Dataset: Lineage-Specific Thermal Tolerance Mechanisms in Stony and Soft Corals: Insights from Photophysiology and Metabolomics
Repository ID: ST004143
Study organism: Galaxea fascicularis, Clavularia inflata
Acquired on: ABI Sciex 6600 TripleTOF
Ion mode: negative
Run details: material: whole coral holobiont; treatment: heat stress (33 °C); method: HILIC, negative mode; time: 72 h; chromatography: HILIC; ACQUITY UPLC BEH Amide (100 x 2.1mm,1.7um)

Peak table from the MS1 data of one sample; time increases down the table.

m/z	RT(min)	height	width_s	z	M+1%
398.823	8.23	1.1e4	3	-	-
480.812	8.23	1.9e3	3	-	-
191.019	8.26	2.5e3	95	-	-
632.195	8.30	1.1e4	3	2	50
662.206	8.30	2.8e3	3	2	66
827.263	8.31	1.8e3	4	1	35
959.304	8.37	3.3e3	3	1	36
478.788	8.40	1.9e3	4	-	-
338.893	8.58	3.5e3	57	-	-
96.970	8.77	2.1e3	88	-	-
236.991	8.88	3.1e3	115	-	-
439.110	9.16	3.0e3	70	-	-
517.087	9.16	2.8e3	50	1	24
78.960	9.23	7.1e3	91	-	-
196.904	9.51	2.3e3	110	-	-
267.145	9.60	3.3e3	87	-	-
195.905	9.61	4.0e3	120	-	-
176.895	9.61	2.6e3	114	-	-
273.884	9.61	2.2e3	90	-	-
339.903	9.68	7.3e3	10	-	-
337.903	9.69	1.5e4	20	-	-
313.930	9.70	4.1e3	58	-	-
155.947	9.70	3.5e3	64	-	-
173.957	9.70	3.4e3	62	-	-
172.958	9.70	3.2e4	66	-	-
136.936	9.70	1.0e4	65	-	-
166.983	9.70	4.8e3	78	-	-
174.954	9.70	3.4e3	94	-	-
154.947	9.71	3.4e4	17	-	-
292.891	9.71	1.3e4	10	1	18
310.901	9.71	4.5e3	7	1	17
232.924	9.72	1.9e4	15	-	-
233.924	9.72	2.9e3	17	-	-
156.944	9.72	2.9e3	82	-	-
196.994	9.73	3.7e3	11	1	9
234.921	9.75	2.9e3	69	1	11
286.912	9.76	2.8e3	10	1	20
274.881	9.76	2.4e3	76	1	20
560.872	9.77	4.2e3	26	-	-
294.889	9.77	2.1e3	7	-	-
257.930	9.77	2.0e3	2	-	-
208.934	9.78	2.9e3	11	-	-
474.841	9.80	2.0e3	14	1	38
78.965	9.83	1.9e3	8	-	-
272.883	9.83	8.9e3	100	-	-
194.905	9.84	2.5e4	127	-	-
336.898	9.87	1.7e4	23	-	-
396.864	9.87	4.2e3	20	1	40
335.901	9.90	3.7e3	21	-	-
358.879	9.96	4.4e3	18	1	23
380.861	9.97	1.8e3	12	-	-
280.903	9.99	2.0e3	6	-	-
562.870	10.01	2.6e3	30	-	-
318.888	10.01	2.1e3	24	-	-
440.872	10.01	3.5e3	12	1	33
260.918	10.02	2.2e3	19	-	-
396.862	10.06	2.0e3	8	-	-
300.968	10.06	3.5e3	20	-	-
340.926	10.09	2.6e3	12	-	-
134.865	10.15	1.9e3	24	-	-
343.897	10.16	2.3e3	8	-	-
132.867	10.17	2.0e3	11	-	-
440.873	10.20	2.5e3	3	-	-
267.146	10.22	1.7e3	12	-	-
260.918	10.24	1.8e3	3	-	-
562.872	10.28	1.8e3	6	-	-
339.926	10.29	1.5e4	39	1	20
257.925	10.29	4.9e3	43	-	-
380.904	10.29	4.0e3	18	1	32
343.898	10.29	3.7e3	23	1	20
338.930	10.29	3.6e3	24	-	-
259.921	10.29	3.1e3	15	-	-
357.937	10.29	3.1e3	5	1	24
260.919	10.29	2.2e3	23	-	-
276.931	10.29	2.1e3	15	-	-
465.879	10.29	2.0e3	2	-	-
421.871	10.29	2.0e3	5	-	-
362.894	10.29	2.0e3	4	-	-
379.908	10.29	1.9e3	5	-	-
312.908	10.29	1.8e3	8	-	-
396.863	10.29	1.7e3	4	-	-
484.878	10.29	1.7e3	5	-	-
439.872	10.29	1.7e3	2	-	-
258.921	10.32	1.6e4	55	-	-
249.757	10.36	5.6e3	4	-	-
249.727	10.38	7.6e3	9	-	-
232.924	10.39	2.9e3	32	1	15
280.903	10.39	2.7e3	26	1	15
341.925	10.39	2.2e3	11	-	-
262.988	10.39	2.2e3	57	-	-
196.994	10.39	2.1e3	5	-	-
198.954	10.43	2.3e3	31	-	-
318.891	10.46	2.4e3	10	-	-
330.918	10.47	2.1e3	17	-	-
428.872	10.50	1.7e3	16	-	-
60.993	10.62	1.4e4	50	-	-
188.939	10.77	2.5e3	32	-	-
249.758	10.81	3.8e3	9	-	-
293.177	10.92	1.9e3	5	-	-
239.060	10.96	1.8e3	5	-	-
239.061	10.97	1.9e3	11	-	-
316.889	11.06	4.9e3	14	-	-
325.183	11.07	1.8e3	2	-	-
249.759	11.08	2.2e3	4	-	-
281.248	11.10	2.2e3	11	-	-
223.028	11.10	3.0e3	27	-	-
305.818	11.10	2.1e3	5	-	-
293.176	11.10	2.0e3	10	-	-
281.245	11.10	1.9e3	2	-	-
267.145	11.16	5.3e3	31	-	-
100.931	11.16	3.0e3	3	-	-
249.759	11.18	2.7e3	2	-	-
293.178	11.18	2.2e3	3	-	-
239.061	11.19	2.0e3	10	-	-
249.759	11.24	2.1e3	2	-	-
96.960	11.34	4.1e3	3	-	-
249.758	11.38	2.6e3	6	-	-
239.062	11.38	2.0e3	3	-	-
249.759	11.45	2.6e3	3	-	-
249.759	11.63	1.8e3	9	-	-
249.759	11.74	2.5e3	16	-	-
239.061	11.86	2.4e3	16	-	-
